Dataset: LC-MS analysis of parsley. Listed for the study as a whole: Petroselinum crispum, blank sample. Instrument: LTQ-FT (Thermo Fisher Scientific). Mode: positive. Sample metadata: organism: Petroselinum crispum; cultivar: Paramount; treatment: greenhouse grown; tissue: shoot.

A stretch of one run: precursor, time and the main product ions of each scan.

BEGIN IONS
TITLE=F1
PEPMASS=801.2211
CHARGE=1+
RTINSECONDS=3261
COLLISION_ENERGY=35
258.1475 19
268.1067 11
286.1285 98
301.0883 999
463.1545 15
765.2225 10
783.2703 58
END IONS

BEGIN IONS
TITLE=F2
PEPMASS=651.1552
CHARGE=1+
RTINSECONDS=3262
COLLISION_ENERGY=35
271.1324 999
403.2247 26
433.0500 40
475.1996 27
501.1837 15
519.0851 604
565.1494 54
END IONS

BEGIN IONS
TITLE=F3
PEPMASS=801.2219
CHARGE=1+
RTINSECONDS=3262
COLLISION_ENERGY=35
228.9455 13
258.0855 25
286.1445 85
301.0838 999
765.1898 21
783.3068 79
END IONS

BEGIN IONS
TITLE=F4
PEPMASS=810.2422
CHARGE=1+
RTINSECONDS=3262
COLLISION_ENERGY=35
271.0507 897
272.0134 908
273.0609 448
274.1942 207
433.1560 38
433.9573 51
435.0443 94
436.0835 57
503.0877 53
518.9947 249
520.0654 765
521.1329 810
522.2195 999
560.2739 40
561.1576 67
562.2471 57
723.9477 77
792.1580 88
END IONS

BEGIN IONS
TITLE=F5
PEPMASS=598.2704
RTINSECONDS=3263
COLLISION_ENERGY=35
230.8854 442
242.9114 62
247.1489 140
248.9041 272
260.8069 106
265.1971 153
283.1480 92
303.0073 126
325.1380 139
351.2944 418
369.1385 271
387.2223 682
388.9988 605
405.0431 93
406.9339 999
423.9465 77
424.9396 560
580.4052 106
END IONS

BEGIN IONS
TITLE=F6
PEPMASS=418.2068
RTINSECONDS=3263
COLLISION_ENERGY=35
135.0108 366
146.0163 135
253.9861 206
256.0033 503
272.1898 197
284.1000 999
337.3956 261
354.9957 261
363.2881 263
372.8224 166
374.1771 208
383.2976 110
386.1961 267
390.7499 113
400.2432 750
401.0764 538
404.3522 125
409.3374 105
END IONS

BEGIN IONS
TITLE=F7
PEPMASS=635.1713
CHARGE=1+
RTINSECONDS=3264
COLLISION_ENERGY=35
255.0846 221
271.0729 999
301.1518 47
387.1600 21
433.0247 149
473.1779 25
503.0353 219
549.0320 11
END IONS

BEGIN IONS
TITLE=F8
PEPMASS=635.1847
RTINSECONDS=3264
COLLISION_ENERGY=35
255.0488 201
271.0424 999
301.1392 42
387.1749 17
433.0524 164
473.0720 20
503.1132 196
END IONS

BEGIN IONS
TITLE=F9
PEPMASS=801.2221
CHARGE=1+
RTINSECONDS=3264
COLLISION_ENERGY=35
258.1536 20
285.9397 82
301.0894 999
765.1395 14
783.2731 60
END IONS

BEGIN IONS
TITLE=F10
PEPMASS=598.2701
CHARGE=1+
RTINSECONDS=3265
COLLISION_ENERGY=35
230.8912 545
247.2081 132
248.8546 482
265.1560 83
273.0385 96
285.0392 88
302.9986 236
320.7007 79
325.2366 145
351.1427 448
369.0003 468
387.0183 829
388.9494 785
405.0481 140
406.1521 131
406.9617 999
421.9769 83
424.8499 808
END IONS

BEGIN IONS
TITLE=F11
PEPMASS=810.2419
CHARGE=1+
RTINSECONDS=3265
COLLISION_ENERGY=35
271.0765 839
272.0490 826
273.1540 539
274.1034 185
433.0461 79
434.0953 79
435.0164 70
436.0920 54
503.3943 45
519.0959 287
520.2468 664
521.1360 736
522.1372 999
561.2940 53
562.2476 87
676.4050 43
724.0574 58
792.3670 102
END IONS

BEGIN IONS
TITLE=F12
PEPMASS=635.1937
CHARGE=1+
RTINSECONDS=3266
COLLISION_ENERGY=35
255.0709 117
271.0359 999
301.1165 21
387.1232 13
433.0389 155
473.2007 21
503.0346 124
END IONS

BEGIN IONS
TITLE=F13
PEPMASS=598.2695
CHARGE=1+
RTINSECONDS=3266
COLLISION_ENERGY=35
230.8778 660
247.2739 251
248.8374 468
260.8900 123
265.1062 162
272.9768 80
285.1572 83
302.9033 293
325.2079 121
351.2469 507
369.1235 567
371.0491 96
386.4537 155
387.0720 741
389.1453 691
406.8616 999
423.8209 78
424.8577 791
END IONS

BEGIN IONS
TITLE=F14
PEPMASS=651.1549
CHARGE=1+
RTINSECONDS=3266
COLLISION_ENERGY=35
271.0403 999
272.0753 752
403.2625 17
404.1202 20
432.9756 28
434.0561 67
475.1746 22
476.2280 33
502.3586 11
519.1096 372
520.0819 691
565.0164 34
566.0800 60
608.1973 13
634.2557 32
END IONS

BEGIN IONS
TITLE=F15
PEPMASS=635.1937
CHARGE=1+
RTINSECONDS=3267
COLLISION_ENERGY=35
255.0807 91
256.0413 84
271.0628 999
272.0611 899
301.2076 14
302.1573 27
388.1942 11
433.1857 147
434.1868 204
473.0471 15
474.1935 39
503.0856 37
504.1408 117
END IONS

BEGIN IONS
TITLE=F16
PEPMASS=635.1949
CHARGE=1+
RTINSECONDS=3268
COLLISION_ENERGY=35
255.0901 86
271.0355 999
301.0992 15
433.0308 144
473.2269 25
503.1066 75
END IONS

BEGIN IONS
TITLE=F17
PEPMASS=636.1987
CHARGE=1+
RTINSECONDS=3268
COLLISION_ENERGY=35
255.0229 68
256.1067 81
271.0888 999
272.0468 964
301.1645 13
302.1361 17
388.1161 16
433.1261 143
434.1521 213
473.2603 14
474.1484 43
502.9642 24
504.1326 124
550.1941 13
558.9711 13
618.3792 29
END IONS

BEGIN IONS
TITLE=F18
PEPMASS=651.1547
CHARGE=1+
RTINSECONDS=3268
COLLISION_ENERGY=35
271.0093 999
272.1700 935
314.1579 14
403.0927 14
404.1206 32
433.0968 33
434.1424 70
475.0549 11
476.2387 70
502.1854 22
519.0807 258
520.1777 968
565.1229 19
566.1348 86
608.3060 18
633.2994 21
634.1526 50
END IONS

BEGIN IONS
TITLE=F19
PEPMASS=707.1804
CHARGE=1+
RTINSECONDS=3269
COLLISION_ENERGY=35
271.0490 999
313.1201 15
433.0541 31
458.8517 28
475.1134 22
501.1783 21
519.1542 258
621.1799 69
671.1371 17
688.3154 22
689.2585 44
END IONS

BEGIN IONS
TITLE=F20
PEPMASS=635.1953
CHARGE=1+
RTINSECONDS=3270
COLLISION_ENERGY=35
255.1297 63
256.1544 55
271.0486 999
272.0954 943
301.1246 21
433.0319 119
434.1868 203
473.2411 12
474.1628 35
503.2811 35
504.1503 82
618.2306 20
END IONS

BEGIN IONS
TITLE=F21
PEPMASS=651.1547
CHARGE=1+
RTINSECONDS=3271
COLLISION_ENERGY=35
271.0905 999
272.0486 810
315.2248 14
403.1098 20
404.0734 22
433.1535 40
434.1078 60
475.1171 16
476.1364 55
501.0932 15
502.1599 25
519.0954 250
520.0978 919
565.1314 15
566.0504 69
608.1030 23
633.2720 14
634.2419 54
END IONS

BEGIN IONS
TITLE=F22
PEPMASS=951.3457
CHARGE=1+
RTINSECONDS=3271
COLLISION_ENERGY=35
271.0639 245
433.0130 45
445.4140 44
463.2723 41
475.0948 68
500.7195 52
519.1076 940
521.2872 89
684.9440 148
691.1118 59
757.3565 39
775.2366 62
789.5435 81
857.4180 116
907.4394 145
926.4692 81
933.1412 999
933.9355 48
END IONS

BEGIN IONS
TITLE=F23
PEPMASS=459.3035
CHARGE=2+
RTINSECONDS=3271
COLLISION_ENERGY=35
177.0076 184
264.4099 297
309.1220 283
323.0123 271
397.0969 261
411.1926 358
417.3164 216
431.1631 212
441.1192 668
446.2672 999
476.3955 323
486.4076 466
489.8521 231
490.4603 735
520.4324 372
534.2851 589
578.3255 224
624.8185 204
END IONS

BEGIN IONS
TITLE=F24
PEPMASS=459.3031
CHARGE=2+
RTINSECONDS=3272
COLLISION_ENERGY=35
133.0816 124
176.9750 140
264.3779 118
265.1448 135
323.0276 209
385.3029 146
397.3352 195
402.1042 459
411.1270 340
432.2477 193
441.2997 527
446.3098 822
476.3187 367
489.8205 282
490.4552 999
520.2922 251
534.2623 470
578.4483 213
END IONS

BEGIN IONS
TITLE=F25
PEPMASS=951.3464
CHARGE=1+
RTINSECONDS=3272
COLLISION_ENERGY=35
271.0839 151
273.2126 43
301.1812 45
431.0356 48
433.2528 92
438.8171 45
519.1248 999
627.2654 77
681.3058 54
771.3442 45
803.1127 56
804.3653 47
889.4845 54
915.3024 51
919.2670 53
920.0374 81
921.5527 58
933.1529 919
END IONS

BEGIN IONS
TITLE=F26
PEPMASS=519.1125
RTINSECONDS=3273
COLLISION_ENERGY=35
271.0449 999
433.0612 212
475.1183 43
501.1038 34
END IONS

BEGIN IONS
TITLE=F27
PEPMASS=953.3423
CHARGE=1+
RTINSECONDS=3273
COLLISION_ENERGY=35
271.0419 150
307.2338 138
417.4863 186
453.2050 956
495.2035 240
548.9984 278
639.1552 160
653.2281 191
764.6024 150
791.1129 280
801.2244 139
804.4821 201
819.3174 154
821.2516 138
891.3458 218
894.0624 158
909.0322 146
935.1434 999
END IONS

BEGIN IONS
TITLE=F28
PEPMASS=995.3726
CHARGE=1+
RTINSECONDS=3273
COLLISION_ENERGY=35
301.2969 22
349.2067 22
433.1780 47
475.0344 35
519.1840 999
520.1482 26
714.9058 35
728.9748 88
729.6210 17
747.3433 83
786.7229 22
789.4050 28
832.5177 16
855.1210 19
941.4736 22
951.4139 38
963.4135 22
977.2828 87
END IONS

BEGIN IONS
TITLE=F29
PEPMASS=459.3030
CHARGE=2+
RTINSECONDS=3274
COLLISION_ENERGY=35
177.0833 324
309.1356 176
322.8484 139
326.9214 141
371.2828 190
380.9601 186
385.0800 168
402.2060 672
411.0299 326
440.8633 387
446.3537 999
476.3065 508
490.2346 899
499.4241 223
520.3377 310
534.3477 559
564.4739 132
578.4467 151
END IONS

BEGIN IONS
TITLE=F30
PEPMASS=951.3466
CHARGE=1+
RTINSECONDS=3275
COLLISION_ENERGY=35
271.1727 102
301.2482 32
367.1045 56
433.2399 71
519.1635 597
549.3071 33
627.1821 38
648.9847 41
667.1185 38
685.2495 52
703.1552 43
789.2408 106
907.6534 48
915.1174 35
919.2783 56
921.4074 41
933.2105 999
934.3270 52
END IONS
